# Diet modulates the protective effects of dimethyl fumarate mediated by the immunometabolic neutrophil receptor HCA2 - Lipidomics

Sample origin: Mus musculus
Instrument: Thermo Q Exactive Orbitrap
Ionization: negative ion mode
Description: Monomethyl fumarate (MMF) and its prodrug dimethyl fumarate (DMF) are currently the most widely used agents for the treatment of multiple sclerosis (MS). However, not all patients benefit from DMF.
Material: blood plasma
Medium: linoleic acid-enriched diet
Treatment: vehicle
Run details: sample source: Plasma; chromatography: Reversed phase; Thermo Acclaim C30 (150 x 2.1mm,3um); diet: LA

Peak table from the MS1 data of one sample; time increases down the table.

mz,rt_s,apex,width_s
1702.165,684,1.4e5,14
2554.740,684,9.2e4,14
892.608,688,1.2e6,17
1820.145,688,7.1e5,17
901.590,688,5.5e5,43
1888.132,688,3.1e5,14
582.547,688,3.1e5,11
872.567,688,3.0e5,27
628.553,688,1.9e5,14
923.585,688,1.9e5,17
1777.164,688,1.3e5,14
471.385,691,1.0e6,14
762.567,691,9.7e5,17
789.615,691,4.3e5,13
815.634,691,2.0e5,14
1726.146,691,1.8e5,14
1741.152,691,1.1e5,17
1672.175,691,1.1e5,14
1734.188,694,1.2e6,9
1528.132,694,1.2e6,12
792.578,694,7.6e5,16
1803.179,694,5.5e5,9
878.516,694,4.8e5,9
2452.787,694,3.6e5,12
780.593,694,2.4e5,13
1626.207,694,2.1e5,16
2589.762,694,1.7e5,30
1440.858,697,1.1e6,24
1016.584,697,1.0e6,30
814.599,697,9.9e5,20
1784.203,697,9.4e5,13
1710.187,697,7.7e5,33
1646.127,697,5.2e5,20
1605.186,697,3.7e5,20
1853.192,697,3.3e5,13
2415.762,697,2.9e5,13
2521.782,697,2.9e5,24
2433.732,697,2.7e5,24
2364.737,697,2.6e5,29
1723.188,697,2.1e5,13
1480.885,697,1.4e5,30
2497.770,697,1.1e5,30
2614.778,697,9.9e4,17
864.613,701,1.1e6,17
1654.204,701,9.8e5,13
2527.815,701,7.1e5,14
1622.132,701,7.0e5,13
2365.745,701,6.5e5,13
2477.796,701,5.3e5,13
2389.745,701,4.7e5,13
870.579,701,4.7e5,17
2466.797,701,3.7e5,14
2531.828,701,3.6e5,10
2595.799,701,3.0e5,14
1516.131,701,2.8e5,13
2545.787,701,2.4e5,13
728.562,701,2.2e5,13
1652.220,701,2.1e5,17
1676.218,701,2.1e5,17
962.608,701,2.1e5,17
1600.188,701,1.8e5,21
1691.118,701,1.6e5,27
1562.151,701,1.5e5,14
2621.777,701,1.2e5,21
900.634,703,8.8e5,21
846.579,703,7.9e5,27
2571.798,703,6.5e5,17
1828.188,703,6.2e5,23
724.530,703,4.7e5,14
857.681,703,4.5e5,18
788.627,703,4.2e5,14
1698.186,703,4.1e5,20
938.611,703,3.8e5,40
848.583,703,3.2e5,67
797.533,703,3.0e5,14
2441.791,703,2.7e5,14
2639.780,703,2.3e5,21
897.597,703,2.3e5,17
857.501,703,2.2e5,18
1683.229,703,1.8e5,24
2484.793,703,1.7e5,21
2509.778,703,1.7e5,21
2533.788,703,1.4e5,14
1472.882,708,5.2e5,14
1586.151,708,4.7e5,17
2615.780,708,3.0e5,27
2708.774,708,1.9e5,24
1766.174,708,1.9e5,47
1686.200,708,1.8e5,21
1727.184,708,1.8e5,24
760.548,708,1.8e5,24
986.565,708,1.5e5,24
2536.788,708,1.3e5,20
1155.607,708,1.3e5,24
2577.776,708,1.3e5,18
1751.214,708,1.2e5,21
1804.188,712,9.8e5,30
784.551,712,9.3e5,14
838.598,712,8.9e5,21
886.580,712,5.2e5,30
842.535,712,3.7e5,18
841.648,712,3.0e5,18
1896.177,712,2.3e5,27
2564.761,712,9.3e4,34
2562.793,712,9.2e4,21
2605.772,712,7.8e4,24
810.567,715,7.5e5,14
704.561,715,6.7e5,17
1576.189,715,4.1e5,17
1778.175,715,3.4e5,40
852.578,715,2.5e5,14
2590.768,715,1.6e5,30
954.568,715,1.6e5,36
874.604,715,1.5e5,27
1754.187,715,1.4e5,27
1802.176,715,1.2e5,13
1795.169,715,1.2e5,23
2659.756,715,1.1e5,21
1964.165,715,8.5e4,13
1835.161,715,8.3e4,14
970.587,715,7.8e4,23
826.562,718,1.1e6,16
1602.205,718,6.2e5,20
1872.175,718,5.3e5,24
361.164,718,4.9e5,44
1940.163,718,3.1e5,20
1680.221,718,2.7e5,16
1846.165,718,2.0e5,27
2684.770,718,1.9e5,21
1713.188,718,1.9e5,39
941.590,718,1.7e5,20
2008.151,718,1.4e5,19
1821.161,718,1.1e5,22
2751.747,718,1.1e5,17
1862.151,718,9.9e4,19
968.622,718,9.4e4,23
1957.144,718,8.4e4,16
1128.559,722,7.6e5,28
936.597,722,6.3e5,15
966.569,722,4.9e5,28
808.587,722,3.4e5,15
914.566,722,2.7e5,19
1006.600,722,2.4e5,26
815.631,722,2.2e5,15
1074.589,722,2.1e5,26
982.554,722,2.0e5,22
1748.208,722,1.9e5,13
1050.542,722,1.9e5,22
1816.195,722,1.8e5,10
1142.577,722,1.4e5,22
894.547,722,1.2e5,15
1781.178,722,1.1e5,26
1914.152,722,1.1e5,15
2076.139,722,1.1e5,13
1009.577,722,1.1e5,22
1466.875,725,9.2e5,15
752.562,725,7.1e5,13
1196.547,725,4.1e5,26
1004.584,725,2.8e5,19
1264.532,725,2.6e5,22
926.570,725,2.2e5,16
1415.866,725,2.0e5,12
1072.571,725,1.5e5,16
1332.521,725,1.3e5,20
801.578,725,1.2e5,13
1077.562,725,1.1e5,19
940.551,725,1.1e5,22
1210.565,725,1.0e5,12
1122.548,725,8.1e4,13
1140.565,725,6.7e4,12
521.495,728,8.4e5,12
674.515,728,5.3e5,16
901.585,728,3.2e5,16
1034.555,728,2.9e5,28
786.613,728,2.3e5,12
740.608,728,1.9e5,12
798.648,728,1.5e5,12
994.556,728,1.4e5,12
405.190,728,1.4e5,25
1118.529,728,1.2e5,19
1769.174,728,9.6e4,20
816.615,730,1.2e6,22
957.573,730,8.1e5,15
860.545,730,7.6e5,13
928.533,730,3.8e5,13
772.633,730,3.5e5,13
818.635,730,2.6e5,19
730.542,730,2.3e5,19
1102.541,730,1.7e5,22
756.593,730,1.4e5,15
1170.529,730,1.1e5,16
1837.154,730,8.2e4,20
885.602,730,8.0e4,12
1238.518,730,7.7e4,16
879.597,730,6.8e4,25
850.560,730,5.9e4,13
836.545,734,7.4e5,12
768.520,734,7.0e5,15
844.551,734,5.6e5,16
786.566,734,3.7e5,17
904.532,734,3.1e5,12
912.539,734,3.0e5,12
922.582,734,1.0e5,26
746.573,734,1.0e5,15
378.154,734,8.6e4,13
609.342,734,5.5e4,13
1048.572,737,7.1e5,10
834.570,737,5.7e5,23
738.510,737,5.0e5,13
866.630,737,5.0e5,19
1116.559,737,4.2e5,10
956.678,737,3.8e5,13
1086.588,737,3.5e5,10
814.600,737,3.0e5,13
1184.548,737,2.7e5,10
794.534,737,1.5e5,13
1954.180,737,7.8e4,22
1018.601,740,5.9e5,13
908.601,740,5.6e5,17
780.593,740,5.5e5,17
1682.237,740,3.8e5,23
1792.196,740,3.1e5,17
1830.206,740,2.3e5,18
1750.224,740,2.2e5,27
1861.183,740,1.8e5,31
1589.174,740,1.5e5,13
909.646,740,1.4e5,19
1694.232,744,1.1e6,18
818.533,744,1.1e6,18
822.604,744,1.0e6,17
1724.205,744,6.3e5,21
1762.220,744,4.5e5,18
873.597,744,4.4e5,21
1522.900,744,4.3e5,14
2280.492,744,3.9e5,15
1652.225,744,3.5e5,14
2318.492,744,2.8e5,15
870.551,744,2.4e5,21
886.522,744,1.8e5,14
343.995,747,1.0e6,19
1804.190,747,7.2e5,22
780.556,747,7.1e5,21
900.635,747,6.2e5,19
1562.152,747,6.1e5,17
846.580,747,6.1e5,22
877.581,747,5.6e5,19
2360.476,747,5.6e5,15
1608.545,747,5.5e5,15
2480.812,747,5.0e5,11
1955.182,747,4.8e5,15
293.176,747,4.2e5,28
810.566,747,4.1e5,18
2548.802,747,3.4e5,15
1642.543,747,2.5e5,15
2616.787,747,2.4e5,15
1203.247,747,2.3e5,15
1237.740,747,2.1e5,15
1916.177,747,2.0e5,22
1604.549,747,1.7e5,15
2277.499,747,1.6e5,15
315.042,747,1.4e5,18
2348.484,747,1.3e5,15
810.604,751,5.1e5,33
676.530,751,4.3e5,15
1616.864,751,4.2e5,18
2430.468,751,3.6e5,15
1872.174,751,3.5e5,18
1596.550,751,2.3e5,15
1618.868,751,2.2e5,15
1941.166,751,2.0e5,18
939.617,751,1.9e5,25
1875.190,751,1.6e5,22
1562.059,751,1.1e5,19
702.546,755,1.0e6,29
906.623,755,7.9e5,22
1709.240,755,3.6e5,19
875.584,759,7.2e5,18
1712.200,759,6.6e5,14
728.560,759,6.5e5,25
2269.491,759,5.1e5,18
1780.190,759,3.9e5,18
743.607,762,1.1e6,14
1617.253,762,1.1e6,14
610.542,762,9.0e5,14
1714.213,762,7.4e5,14
799.604,762,5.7e5,21
1571.540,762,3.8e5,10
1156.745,762,2.7e5,18
2326.646,765,1.1e6,14
1591.238,765,7.4e5,21
1551.056,765,6.6e5,14
2381.795,765,6.2e5,17
2720.443,765,5.6e5,14
2502.824,765,4.4e5,37
1605.228,765,4.0e5,14
2754.930,765,3.4e5,14
1633.220,765,3.0e5,21
2379.836,765,2.6e5,17
1019.539,765,2.2e5,23
1634.229,769,1.2e6,18
773.533,769,1.2e6,18
267.653,769,9.3e5,14
1514.148,769,6.7e5,11
894.619,769,6.6e5,18
756.556,769,6.6e5,14
267.764,769,6.2e5,14
267.541,769,5.9e5,14
1621.443,769,5.0e5,17
1664.235,769,5.0e5,14
281.248,769,4.6e5,18
2398.783,769,4.6e5,17
1438.881,769,4.3e5,14
874.621,769,3.7e5,18
405.055,769,3.5e5,14
405.306,769,3.5e5,14
267.644,769,3.1e5,11
2421.830,769,3.1e5,14
1702.218,769,3.0e5,30
1638.202,769,2.7e5,30
1131.602,769,2.6e5,23
872.627,769,2.6e5,42
2447.829,769,1.9e5,21
946.589,769,1.8e5,26
267.756,769,1.7e5,14
840.573,769,1.7e5,34
267.986,769,1.4e5,14
914.613,773,7.7e5,33
1610.187,773,6.4e5,23
794.568,773,5.4e5,10
832.340,773,4.4e5,18
832.761,773,3.7e5,17
832.971,773,3.2e5,14
1486.903,773,2.8e5,13
1660.237,773,2.8e5,26
962.568,773,2.8e5,30
772.646,773,2.6e5,17
701.510,773,2.2e5,17
2489.811,773,2.2e5,23
275.317,773,1.3e5,17
971.666,776,7.2e5,12
849.595,776,6.4e5,40
869.673,776,3.6e5,12
836.582,776,3.5e5,45
778.579,776,3.4e5,23
1237.819,776,3.4e5,12
1711.255,780,1.1e6,16
2498.840,780,4.7e5,16
2399.784,780,1.6e5,20
2543.782,782,8.8e5,16
1779.245,782,4.1e5,16
2611.765,782,3.9e5,13
2567.845,782,2.7e5,13
810.566,782,2.5e5,13
1678.170,782,2.2e5,12
1847.229,782,1.9e5,23
2682.772,782,1.8e5,12
829.583,782,9.5e4,32
1824.174,785,1.1e6,16
908.639,785,8.7e5,22
1892.159,785,4.9e5,16
890.568,785,3.9e5,37
2680.760,785,3.5e5,10
991.636,785,2.9e5,41
2503.819,785,2.4e5,34
1960.149,785,2.3e5,13
1705.194,785,2.1e5,37
944.620,785,1.7e5,16
1746.159,785,1.6e5,13
2749.749,785,1.5e5,12
2029.141,785,1.5e5,20
1030.555,785,1.5e5,20
1059.624,785,1.4e5,41
1842.164,785,1.3e5,20
1915.223,785,9.9e4,20
1104.559,789,7.6e5,38
958.557,789,2.2e5,29
1614.255,789,2.0e5,14
924.597,789,1.9e5,38
880.607,789,1.7e5,38
1773.177,789,1.6e5,17
1962.159,789,1.5e5,20
1697.252,789,1.4e5,20
2637.801,789,1.4e5,17
2706.788,789,1.3e5,20
2527.836,789,1.0e5,14
1800.204,789,1.0e5,20
1714.218,792,1.2e6,18
1782.205,792,8.0e5,20
866.629,792,6.9e5,18
1672.246,792,6.2e5,18
1850.193,792,4.6e5,18
872.637,792,4.3e5,44
1172.546,792,3.7e5,38
860.585,792,3.4e5,14
1918.179,792,3.0e5,21
1211.802,792,3.0e5,14
718.540,792,2.9e5,14
870.670,792,2.4e5,23
1618.261,792,2.2e5,14
1685.244,792,2.2e5,14
